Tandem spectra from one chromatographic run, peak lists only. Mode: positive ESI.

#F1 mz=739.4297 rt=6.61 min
739.429[100]
736.402[9]
737.391[9]
553.017[5]
213.053[4]
735.395[4]
329.187[4]
570.684[4]
398.958[4]
557.000[4]
574.690[4]
211.113[4]
501.754[4]
282.981[3]
378.699[3]
422.759[3]
375.246[3]
305.302[3]
417.207[3]
442.071[3]
545.774[3]
588.609[3]
599.188[3]
375.110[3]
641.753[3]
645.197[3]
686.647[3]
465.205[3]
674.606[3]
403.186[3]
406.155[3]
416.920[3]
523.255[3]
566.215[3]
324.060[3]
407.074[3]

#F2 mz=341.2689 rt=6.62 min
341.271[100]
265.141[17]
226.932[13]
307.143[13]
313.199[13]
176.037[12]
338.974[12]
190.867[11]
266.864[11]
222.897[11]
234.864[11]
309.909[11]
175.040[11]
195.911[11]
214.872[11]
238.099[10]
258.906[9]
281.889[9]
297.896[9]
171.032[9]
173.080[9]
185.142[9]
193.093[9]
302.158[9]
320.136[9]
262.943[9]
327.905[9]
209.044[8]
331.063[8]
102.894[8]
303.701[8]
315.149[8]
291.887[7]
247.145[7]
317.121[7]
304.913[7]

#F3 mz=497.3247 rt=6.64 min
497.321[100]
495.328[5]
494.820[5]
453.100[5]
494.317[4]
284.915[4]
177.011[3]
471.101[3]
243.978[3]
382.006[3]
403.210[3]
495.661[3]
240.061[3]
455.698[3]
348.666[3]
456.720[3]
235.921[3]
281.044[3]
327.882[3]
368.681[3]
389.091[3]
266.115[2]
305.882[2]
435.808[2]
313.210[2]
431.226[2]
303.101[2]
356.218[2]
363.194[2]
373.088[2]
380.998[2]
413.128[2]
280.862[2]
382.854[2]
391.206[2]
408.851[2]

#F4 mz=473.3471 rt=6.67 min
473.348[100]
448.204[1]

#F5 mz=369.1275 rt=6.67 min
327.081[100]
328.086[30]
233.040[30]
215.030[17]
251.050[10]
319.091[7]
266.854[7]
215.891[7]
236.087[7]
289.854[6]
255.838[6]
300.057[6]
275.186[6]
272.160[6]
229.105[5]
314.848[5]
366.257[5]
253.072[5]
285.841[5]
297.182[5]
336.888[5]
245.884[5]
210.919[5]
355.280[5]
227.064[4]
254.881[4]
219.069[4]
224.910[4]
169.029[4]
225.857[4]
324.164[4]
350.251[4]
216.041[4]
234.045[4]
239.242[4]
283.260[4]

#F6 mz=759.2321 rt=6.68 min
391.111[100]
539.315[16]
663.312[12]
425.845[11]
393.251[11]
392.109[10]
488.013[10]
387.270[10]
546.146[10]
519.405[9]
517.381[9]
686.196[9]
233.100[9]
507.224[9]
257.206[8]
469.191[8]
345.152[8]
389.273[8]
666.123[8]
375.160[8]
624.526[8]
641.059[8]
261.044[8]
527.288[8]
584.471[8]
395.124[7]
678.370[7]
712.731[7]
215.096[7]
409.212[7]
530.308[7]
611.424[7]
230.121[7]
520.445[7]
275.133[7]
314.380[7]

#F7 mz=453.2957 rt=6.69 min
453.298[100]
275.938[5]
277.029[4]
450.306[4]
341.314[4]
338.223[3]
220.117[3]
307.221[3]
264.993[3]
216.079[3]
314.052[3]
327.028[3]
334.016[3]
351.218[3]
429.179[3]
434.239[3]
195.215[3]
368.877[3]
252.059[3]
243.113[2]
336.888[2]
355.268[2]
367.252[2]
373.199[2]
413.277[2]
285.119[2]
315.217[2]
393.251[2]
451.300[2]
300.178[2]
351.852[2]
323.384[2]
407.190[2]
299.902[2]
303.068[2]
395.150[2]

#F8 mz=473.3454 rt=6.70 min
473.344[100]
469.325[3]
447.206[3]
202.061[3]
317.110[3]
430.699[3]
471.287[3]
327.351[2]
212.932[2]
302.225[2]
373.680[2]
397.205[2]
402.713[2]
424.845[2]
470.841[2]
251.038[2]
454.013[2]
249.113[2]
334.855[2]
347.976[2]
448.839[2]
337.210[2]
372.694[2]
409.715[2]
429.840[2]
464.738[2]
331.214[2]
350.932[2]
400.656[2]
409.217[2]
415.269[2]
415.815[2]
345.022[2]
415.035[2]
228.982[2]
287.125[2]

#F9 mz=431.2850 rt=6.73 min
429.319[100]
431.284[36]
428.276[7]
327.189[6]
338.212[5]
337.673[4]
408.181[4]
284.141[4]
300.134[4]
323.854[3]
254.067[3]
293.143[3]
377.175[3]
253.783[3]
332.852[3]
351.182[3]
306.339[3]
241.079[3]
245.134[3]
294.353[3]
297.138[3]
316.066[3]
347.152[3]
386.881[3]
411.743[3]
242.100[3]
317.171[3]
324.327[3]
337.220[3]
401.195[3]
227.088[2]
255.105[2]
268.168[2]
303.134[2]
338.693[2]
372.830[2]

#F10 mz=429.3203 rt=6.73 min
429.319[100]
427.216[8]
324.327[7]
369.208[7]
383.182[5]
257.861[4]
355.220[4]
249.123[4]
265.024[4]
349.178[4]
310.369[4]
303.845[3]
399.355[3]
371.219[3]
377.237[3]
273.855[3]
231.070[3]
272.907[3]
318.689[3]
314.889[3]
197.090[3]
331.713[3]
365.170[3]
366.249[3]
392.140[3]
337.202[3]
344.193[3]
386.217[3]
285.066[3]
319.193[3]
333.841[3]
196.054[3]
263.087[3]
263.884[3]
297.072[3]
311.032[3]

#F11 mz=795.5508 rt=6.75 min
795.549[100]
793.495[3]
467.373[1]
589.477[1]
411.329[1]
791.534[1]
259.060[1]
388.111[1]
436.234[1]
285.130[1]
287.828[1]
737.691[1]
416.868[1]
380.177[1]
244.157[1]
507.417[1]
656.402[1]
311.066[1]
304.112[1]
496.414[1]
498.945[1]
519.195[1]
306.194[1]
468.276[1]
506.348[1]
654.378[1]
328.887[1]
695.175[1]
543.795[1]
688.335[1]
233.031[1]
413.180[1]
415.243[1]
428.805[1]
562.566[1]
635.197[1]

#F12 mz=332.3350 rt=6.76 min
332.335[100]
240.273[67]
272.897[14]
241.280[10]
289.164[5]
200.118[5]
271.162[5]
168.159[5]
245.874[4]
304.012[4]
242.278[4]
243.869[4]
263.180[4]
312.185[4]
239.982[3]
278.932[3]
322.204[3]
250.130[3]
253.072[3]
309.124[3]
251.099[3]
251.169[3]
262.891[3]
317.144[3]
250.211[3]
275.197[3]
206.050[3]
237.095[3]
259.122[3]
269.171[3]
310.189[3]
247.126[3]
284.001[2]
316.338[2]
273.144[2]
240.980[2]

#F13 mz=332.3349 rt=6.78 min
332.334[100]
240.271[50]
261.910[6]
290.962[5]
255.879[5]
212.923[4]
234.894[4]
268.951[4]
271.158[4]
285.109[4]
198.947[4]
239.942[4]
291.908[4]
294.933[4]
253.042[4]
309.188[4]
241.267[4]
242.274[4]
267.104[4]
284.109[4]
266.885[4]
289.174[4]
296.215[4]
254.087[3]
229.039[3]
322.170[3]
191.184[3]
258.906[3]
269.098[3]
192.889[3]
278.123[3]
293.217[3]
223.049[2]

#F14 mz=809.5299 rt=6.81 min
809.528[100]
313.277[13]
716.105[10]
753.525[8]
805.294[8]
751.508[8]
785.461[7]
610.051[7]
638.469[7]
233.183[7]
583.255[7]
460.515[7]
679.383[7]
560.798[6]
591.131[6]
394.099[6]
645.456[6]
266.146[6]
687.265[6]
371.133[6]
475.213[6]
666.024[6]
378.042[5]
593.118[5]
662.295[5]
281.044[5]
300.985[5]
346.693[5]
391.711[5]
470.265[5]
474.268[5]
504.342[5]
634.988[5]
431.123[5]
607.550[5]
708.194[5]

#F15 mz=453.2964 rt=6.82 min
453.292[100]
413.265[17]
332.852[12]
328.182[11]
268.105[10]
344.102[10]
450.281[10]
255.736[10]
310.111[9]
370.239[9]
383.228[9]
243.093[9]
370.895[9]
365.250[9]
283.207[9]
298.975[9]
310.964[9]
350.872[9]
397.764[9]
388.714[8]
261.085[8]
300.090[8]
323.120[8]
399.228[8]
331.191[7]
332.259[7]
450.805[7]
297.204[7]
389.720[7]
283.099[7]
366.262[7]
377.200[7]
385.086[7]
419.319[7]
451.305[7]
231.060[7]

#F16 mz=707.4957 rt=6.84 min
707.497[100]
705.389[12]
704.801[6]
358.954[5]
704.526[5]
508.775[5]
705.787[5]
404.198[4]
484.751[4]
703.943[4]
283.099[4]
399.037[4]
452.154[4]
534.765[4]
552.226[4]
362.181[4]
393.112[4]
476.075[4]
249.083[4]
478.944[4]
704.129[4]
400.094[3]
523.503[3]
589.878[3]
195.002[3]
523.072[3]
558.867[3]
586.353[3]
656.484[3]
634.924[3]
536.329[3]
561.296[3]
667.505[3]
695.360[3]
323.155[3]
442.339[3]

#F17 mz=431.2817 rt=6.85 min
431.282[100]
429.324[36]
323.186[24]
293.140[20]
366.140[19]
347.156[19]
211.058[18]
370.863[18]
381.222[18]
367.206[17]
191.061[16]
226.960[15]
368.864[15]
223.040[15]
341.196[15]
346.108[15]
369.453[15]
316.860[14]
331.892[14]
351.792[14]
194.904[14]
274.151[14]
337.415[14]
359.897[14]
419.750[14]
179.026[13]
355.220[13]
377.881[13]
406.271[13]
209.053[12]
301.250[12]
325.347[12]
338.212[12]
342.033[12]
361.277[12]
98.114[12]

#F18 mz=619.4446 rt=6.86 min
619.445[100]
540.009[2]
393.973[2]
290.931[1]
455.995[1]
475.996[1]
305.176[1]
558.017[1]
617.335[1]
586.338[1]
331.959[1]
329.957[1]
311.956[1]
373.963[1]
371.969[1]
483.559[1]

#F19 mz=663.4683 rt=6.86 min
663.469[100]
489.353[4]
661.386[3]
313.277[3]
584.364[2]
594.905[2]
481.355[2]
518.440[2]
490.361[2]
605.760[2]
475.783[2]
536.373[2]
569.862[2]
660.028[2]
350.788[1]
407.061[1]
477.272[1]
309.128[1]
333.213[1]
519.994[1]
543.290[1]
491.865[1]
569.618[1]
301.848[1]
337.146[1]
351.206[1]
353.013[1]
412.830[1]
516.309[1]
660.415[1]
460.269[1]
553.260[1]
660.694[1]
331.098[1]
383.066[1]
448.177[1]

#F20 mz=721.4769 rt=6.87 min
721.478[100]
718.802[8]
664.485[6]
351.194[6]
719.479[6]
539.259[5]
635.454[5]
445.294[5]
663.467[5]
653.009[5]
713.565[4]
345.211[4]
349.059[4]
445.183[4]
562.233[4]
605.478[4]
314.263[4]
524.335[4]
719.136[4]
264.133[3]
237.009[3]
267.125[3]
290.092[3]
313.279[3]
347.180[3]
384.940[3]
469.574[3]
555.001[3]
640.688[3]
672.422[3]
473.699[3]
522.745[3]
666.369[3]
225.120[3]
229.068[3]
701.881[3]

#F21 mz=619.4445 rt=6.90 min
619.444[100]
540.007[13]
616.413[5]
475.991[4]
477.996[4]
413.982[4]
290.929[3]
351.978[3]
274.933[3]
331.964[3]
415.982[3]
333.943[3]
558.025[3]
287.947[3]
373.963[2]
269.945[2]
495.997[2]
338.165[2]
413.154[2]
617.366[2]
602.047[2]
255.227[2]
315.171[2]
471.994[2]
443.789[2]
345.661[2]
566.139[2]
279.145[2]
456.005[2]
332.936[2]
227.924[2]
329.963[2]
503.333[2]
615.392[2]
291.959[2]
571.288[2]

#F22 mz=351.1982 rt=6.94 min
227.063[100]
245.072[84]
209.054[66]
263.084[58]
313.278[26]
228.066[15]
246.076[13]
223.075[8]
264.091[8]
270.165[7]
179.035[6]
261.174[6]
153.020[6]
165.022[6]
266.153[6]
271.151[5]
279.177[5]
171.033[5]
314.276[5]
138.027[5]
336.724[5]
291.201[4]
232.066[4]
311.061[4]
189.036[4]
250.064[4]
301.317[4]
199.028[3]
213.044[3]
226.049[3]
159.021[3]
197.047[3]
219.097[3]
231.051[3]
273.065[3]
166.034[3]

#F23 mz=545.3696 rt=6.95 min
545.371[100]
363.166[11]
487.364[6]
305.160[4]
488.373[2]
364.166[2]
227.063[1]
470.822[1]
475.361[1]
489.372[1]
280.884[1]
178.030[1]
337.790[1]
474.727[1]
266.053[1]
476.729[1]
352.869[1]
543.317[1]
233.090[1]
313.826[1]
315.296[1]
315.851[1]
497.366[1]
267.156[1]
451.666[1]
503.812[1]
370.164[1]
373.766[1]
255.104[1]
301.129[1]
408.155[1]
453.850[1]
513.033[1]
529.372[1]

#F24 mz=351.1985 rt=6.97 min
245.073[100]
227.062[85]
209.052[62]
263.086[36]
313.280[29]
266.146[14]
183.038[14]
232.082[13]
270.162[10]
190.044[9]
298.887[9]
226.903[8]
153.029[7]
249.069[7]
189.042[7]
286.100[7]
274.098[7]
287.173[7]
201.051[7]
228.059[7]
293.905[6]
171.032[6]
175.935[6]
251.250[6]
247.074[6]
302.879[6]
331.888[6]
275.853[5]
283.089[5]
285.873[5]
163.049[5]
191.047[5]
210.055[5]
288.174[5]
341.268[5]
348.234[5]

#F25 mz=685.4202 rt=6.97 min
685.420[100]
497.313[10]
429.176[5]
498.314[5]
313.283[2]
682.451[2]
683.411[1]
499.318[1]
430.184[1]
475.327[1]
511.405[1]
594.252[1]
619.439[1]
211.100[1]
451.761[1]
351.206[1]
591.164[1]
645.748[1]
314.280[1]
524.362[1]
345.199[1]
418.119[1]
267.128[1]
437.259[1]
445.131[1]
476.339[1]
509.840[1]
312.281[1]
391.862[1]
530.748[1]
376.334[1]
451.327[1]
603.409[1]
248.108[1]
285.130[1]

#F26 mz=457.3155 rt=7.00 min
457.314[100]
275.118[24]
413.267[6]
399.311[5]
295.199[4]
455.326[4]
276.116[3]
321.369[3]
330.136[3]
356.832[3]
414.265[3]
265.887[3]
374.185[3]
332.689[3]
353.840[3]
370.875[3]
193.948[3]
350.860[3]
296.841[3]
376.742[3]
397.231[3]
333.838[3]
361.868[2]
387.207[2]
324.175[2]
400.326[2]
432.182[2]
242.924[2]
287.082[2]
305.202[2]
329.141[2]
373.655[2]
415.216[2]
431.215[2]
254.921[2]
330.884[2]

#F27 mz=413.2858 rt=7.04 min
413.289[100]
377.002[9]
283.239[9]
209.127[7]
369.869[7]
269.024[7]
375.313[7]
251.311[7]
371.772[6]
396.316[6]
367.263[6]
270.134[6]
294.113[6]
345.196[6]
371.226[6]
198.965[5]
319.190[5]
325.204[5]
166.066[5]
211.076[5]
289.132[5]
355.304[5]
373.162[5]
132.827[5]
241.119[5]
354.859[5]
313.285[5]
371.121[5]
350.860[5]
362.671[5]
267.928[4]
307.101[4]
312.191[4]
352.139[4]
411.296[4]
294.189[4]

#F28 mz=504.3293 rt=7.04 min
504.333[100]
501.344[52]
353.196[27]
502.345[27]
394.377[18]
500.784[18]
342.221[17]
311.199[15]
374.185[15]
303.101[14]
336.713[14]
314.285[14]
415.211[14]
250.917[13]
337.661[13]
359.024[13]
319.157[12]
352.211[12]
442.123[12]
189.013[12]
350.227[12]
463.721[12]
144.811[12]
261.127[12]
262.953[12]
281.222[12]
345.199[12]
394.251[12]
462.363[11]
402.227[11]
307.747[10]
324.359[10]
500.284[10]
211.058[10]
223.126[10]
283.078[10]

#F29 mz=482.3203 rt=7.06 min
482.319[100]
273.107[10]
441.254[9]
479.308[9]
480.296[9]
301.084[8]
357.422[8]
239.133[8]
368.400[8]
379.158[8]
292.115[8]
313.277[8]
373.236[7]
437.780[7]
246.164[7]
239.242[6]
369.232[6]
381.147[6]
274.140[6]
380.838[6]
266.854[6]
282.864[6]
408.214[6]
419.267[6]
425.989[6]
256.879[6]
173.072[6]
254.037[6]
398.286[6]
439.328[6]
233.061[5]
452.805[5]
208.915[5]
303.101[5]
361.846[5]
377.212[5]

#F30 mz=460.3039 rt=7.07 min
460.306[100]
457.323[14]
457.800[13]
332.852[10]
328.343[9]
220.884[7]
334.389[7]
374.851[7]
257.063[7]
301.295[7]
315.183[7]
368.865[7]
378.823[7]
454.040[7]
425.335[6]
146.820[6]
383.316[6]
275.102[6]
348.226[6]
380.177[6]
442.313[6]
286.057[6]
364.178[5]
369.244[5]
265.128[5]
338.223[5]
373.840[5]
412.196[5]
246.964[5]
290.907[5]
298.215[5]
317.973[5]
341.172[5]
389.317[5]
403.250[5]
458.360[5]

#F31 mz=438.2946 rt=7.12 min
438.289[100]
197.108[24]
257.104[24]
353.205[21]
418.510[19]
353.983[18]
271.130[16]
246.864[16]
201.084[15]
293.730[15]
323.292[15]
247.024[15]
269.108[15]
435.269[15]
165.033[14]
263.915[14]
304.334[14]
388.177[14]
411.265[14]
330.704[14]
334.996[14]
335.203[14]
207.048[13]
291.103[13]
252.252[13]
397.243[13]
180.068[12]
198.974[12]
228.056[12]
259.142[12]
308.160[12]
373.322[12]
275.118[11]
279.230[11]
338.200[11]
390.274[11]

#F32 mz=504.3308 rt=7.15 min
504.336[100]
501.350[36]
502.334[29]
219.050[18]
321.655[16]
275.089[16]
338.212[16]
352.881[16]
173.080[14]
322.136[14]
170.066[13]
466.774[13]
239.128[12]
251.129[12]
356.868[12]
371.256[12]
390.135[12]
444.850[12]
502.811[12]
306.875[12]
419.201[12]
300.141[11]
336.210[11]
490.763[11]
501.818[11]
270.973[11]
288.174[11]
365.172[11]
393.163[11]
424.819[11]
225.082[11]
323.189[11]
343.248[11]
417.168[11]
486.353[11]
234.962[10]

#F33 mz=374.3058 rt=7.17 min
374.306[100]
317.182[14]
335.197[5]
318.186[5]
338.892[4]
333.146[4]
213.892[3]
281.140[3]
339.655[3]
295.864[3]
299.157[3]
249.123[3]
222.051[3]
334.162[3]
265.959[3]
194.104[3]
230.063[3]
245.075[3]
289.919[3]
337.239[3]
371.244[3]
191.017[2]
305.080[2]
179.129[2]
232.108[2]
308.911[2]
346.290[2]
207.058[2]
282.296[2]
363.072[2]
372.237[2]
296.852[2]
311.111[2]
331.133[2]
334.273[2]
347.204[1]

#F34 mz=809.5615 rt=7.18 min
809.560[100]
807.508[23]
437.206[14]
751.480[13]
374.318[11]
313.280[10]
327.288[9]
793.487[9]
301.203[8]
716.446[8]
448.258[8]
775.464[8]
355.283[7]
795.861[7]
198.974[7]
342.150[6]
357.657[6]
359.099[6]
458.342[6]
550.400[6]
625.435[6]
636.306[6]
509.739[6]
527.332[6]
510.589[6]
251.250[6]
560.768[6]
704.247[6]
421.292[6]
547.100[6]
549.817[6]
565.524[6]
373.384[5]
381.172[5]
412.222[5]
487.112[5]

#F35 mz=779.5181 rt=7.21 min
779.518[100]
721.514[6]
429.264[3]
583.317[2]
722.518[2]
776.768[2]
775.478[2]
762.886[2]
335.194[2]
776.517[2]
519.181[2]
757.464[1]
240.189[1]
353.312[1]
374.197[1]
535.768[1]
596.430[1]
642.868[1]
645.570[1]
219.135[1]
302.225[1]
390.916[1]
463.145[1]
652.651[1]
323.200[1]
776.655[1]
227.124[1]
278.230[1]
317.171[1]
567.232[1]
775.130[1]
777.157[1]
344.193[1]
428.203[1]
496.343[1]
501.287[1]

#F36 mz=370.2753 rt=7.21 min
324.330[100]
285.184[68]
245.874[58]
267.177[46]
319.213[46]
243.103[44]
308.911[44]
292.889[39]
270.134[38]
238.011[34]
200.235[33]
255.094[33]
239.114[32]
280.980[32]
321.187[30]
325.313[30]
353.252[29]
249.123[28]
269.262[28]
285.960[28]
331.133[27]
157.097[25]
352.318[25]
243.943[24]
277.157[24]
303.175[24]
216.923[23]
227.999[23]
313.996[23]
259.091[22]
272.055[22]
368.424[22]
268.962[20]
336.210[20]
343.248[20]
368.241[20]

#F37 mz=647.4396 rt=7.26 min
647.440[100]
589.435[12]
451.218[6]
590.432[4]
393.212[2]
643.992[2]
591.440[2]
454.395[2]
645.780[1]
627.749[1]
453.225[1]
556.730[1]
452.230[1]
458.284[1]
345.188[1]
347.240[1]
514.745[1]
520.416[1]
332.166[1]
607.110[1]
445.213[1]
645.407[1]
327.166[1]
562.611[1]
431.732[1]
577.649[1]
422.811[1]
605.305[1]
460.345[1]
547.369[1]
585.320[1]
246.224[1]
297.270[1]
387.119[1]
492.360[1]
587.110[1]

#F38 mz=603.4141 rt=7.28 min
603.412[100]
545.409[14]
407.192[9]
546.408[4]
408.199[3]
601.387[2]
349.187[2]
389.191[1]
244.915[1]
409.198[1]
314.979[1]
423.742[1]
585.372[1]
167.070[1]
265.970[1]
229.059[1]
266.042[1]
232.062[1]
395.746[1]
540.796[1]
265.253[1]
506.793[1]
584.458[1]
350.199[1]
469.173[1]
599.886[1]
344.856[1]
174.105[1]
351.266[1]
434.093[1]
585.906[1]
305.158[1]
369.171[1]
502.350[1]
405.160[1]
442.500[1]

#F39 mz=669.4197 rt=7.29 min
669.423[100]
330.890[3]
488.844[3]
618.916[3]
632.822[3]
518.208[2]
569.375[2]
448.717[2]
592.746[2]
321.152[2]
405.224[2]
498.176[2]
537.422[2]
213.007[2]
337.860[2]
453.076[2]
454.040[2]
271.120[2]
311.043[2]
446.991[2]
228.991[2]
569.846[2]
473.200[2]
544.003[2]
349.167[2]
655.047[2]
492.799[2]
318.906[2]
498.404[2]
420.821[2]
444.084[2]
665.415[2]
367.296[2]
485.145[2]
666.484[2]
319.111[1]

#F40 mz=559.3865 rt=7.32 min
559.385[100]
363.166[18]
501.380[8]
305.166[3]
364.168[3]
502.380[2]
306.164[2]
255.117[1]
412.214[1]
480.704[1]
222.916[1]
520.751[1]
557.351[1]
233.928[1]
366.164[1]
503.376[1]
217.938[1]
299.218[1]
425.227[1]
273.170[1]
313.205[1]
539.537[1]
173.013[1]
283.851[1]
364.008[1]
402.201[1]
439.061[1]
556.346[1]
213.920[1]
221.055[1]
314.889[1]
350.204[1]
402.073[1]
301.140[1]
313.284[1]
339.221[1]

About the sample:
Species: Cyanobacteria
Acquired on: microTOF LC
Preparation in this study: Crude extracts and 75% and 100% MeOH fractions after C8 chromatography; analysed by LC-MS on a microTOF LC instrument.
Setting: freshwater
Material: culture extract
Method: microTOF LC
Project: Freshwater Cyanobacteria Crudes and Fractions University of Hawaii at Manoa
Tags: Freshwater Cyanobacteria
